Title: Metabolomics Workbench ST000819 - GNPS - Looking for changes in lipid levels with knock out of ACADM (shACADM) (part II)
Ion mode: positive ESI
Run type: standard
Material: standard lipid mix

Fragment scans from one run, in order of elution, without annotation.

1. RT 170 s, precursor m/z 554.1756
73.0484|21, 207.0322|80, 223.0629|289
266.9985|184, 281.0508|226, 297.0817|66
341.0167|36, 355.0699|729, 371.1010|1000
445.1179|31, 519.1403|61, 537.1484|119
554.1756|285

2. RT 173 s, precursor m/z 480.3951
88.1138|692, 89.1166|262, 90.1179|26
149.0394|17, 167.0506|22, 177.0880|97
207.0311|26, 223.0599|91, 267.0037|23
281.0494|177, 297.0782|66, 355.0601|39
355.0729|185, 359.9492|20, 371.1212|20
373.1005|40, 399.3669|49, 417.3799|21
429.0783|22, 445.1285|66, 445.3177|22
445.3537|95, 445.3730|92, 463.1104|34
463.1333|114, 463.2717|15, 463.3779|446
480.3939|1000

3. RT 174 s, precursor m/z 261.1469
54.9891|63, 59.0622|43, 88.1143|70
98.9768|1000, 99.9818|381, 140.0011|300
141.0032|228, 141.0389|57, 157.0573|40
158.0068|40, 158.9962|249, 159.0313|234
159.9998|406, 160.0368|278, 163.0566|41
180.9787|54, 200.0234|124, 200.0559|49
201.0251|200, 201.0618|302, 208.1439|46
220.0529|71, 226.1776|180, 226.1905|36
243.2178|137, 244.1190|62, 244.1362|33
244.1556|92

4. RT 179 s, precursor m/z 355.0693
59.0641|130, 73.0498|73, 88.1098|28
91.0530|6, 98.9729|6, 98.9884|6
102.0890|6, 128.9531|30, 143.0071|15
161.0921|16, 165.0686|24, 166.0815|8
190.9052|15, 190.9179|9, 199.0638|7
199.0738|31, 229.0368|29, 250.9670|67
255.1279|25, 255.1432|17, 266.9976|294
268.9747|36, 293.0019|11, 295.0639|45
295.1972|56, 336.9199|23, 338.1698|12
355.0709|1000

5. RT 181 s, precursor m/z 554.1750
207.0314|78, 223.0629|216, 266.9994|160
281.0501|179, 297.0843|49, 341.0177|32
355.0692|634, 371.1006|1000, 429.0877|27
519.1362|59, 537.1451|89, 554.1740|281

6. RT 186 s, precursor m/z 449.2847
59.0636|906, 104.9920|72, 315.2250|83
367.2815|1000, 372.1021|26, 389.2623|240
449.2826|404

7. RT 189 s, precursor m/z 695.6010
351.3071|1000, 580.5364|175, 695.5981|399

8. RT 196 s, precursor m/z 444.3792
59.0638|399, 88.1143|15, 118.1223|15
132.1389|14, 133.0908|8, 177.1119|8
185.1164|38, 199.0644|9, 309.2116|18
310.2177|24, 315.1795|52, 315.2520|13
329.2941|14, 384.2356|8, 399.2499|34
409.2072|8, 409.2509|15, 409.2625|10
409.3243|13, 427.3037|54, 427.3548|23
427.3848|34, 444.3789|1000

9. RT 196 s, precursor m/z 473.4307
74.1013|40, 88.0779|27, 88.1130|673
293.1800|65, 301.1269|28, 301.1612|57
351.9070|31, 353.1856|23, 413.2674|1000
414.2753|146, 415.2666|25, 473.4288|858

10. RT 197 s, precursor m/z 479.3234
59.0639|179, 88.0797|22, 88.1134|1000
89.1169|224, 358.9514|22, 479.3236|450

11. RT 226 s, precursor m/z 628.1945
207.0317|52, 223.0636|273, 241.0739|38
266.9989|172, 281.0509|183, 297.0819|90
341.0180|181, 355.0704|876, 371.1014|1000
389.1119|28, 429.0888|166, 445.1206|303
593.1564|93, 611.1679|68, 628.1943|641

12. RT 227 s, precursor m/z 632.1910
223.0634|80, 224.0634|49, 225.0608|110
268.9971|89, 281.0496|35, 283.0479|85
299.0776|38, 343.0156|88, 344.0165|35
345.0159|57, 355.0705|89, 356.0679|106
357.0673|413, 358.0683|186, 359.0662|292
371.0998|79, 372.1026|127, 373.0994|503
374.0996|227, 375.0969|338, 431.0842|59
433.0835|72, 447.1184|115, 448.1205|59
449.1167|159, 597.1528|93, 615.1605|68
632.1898|1000
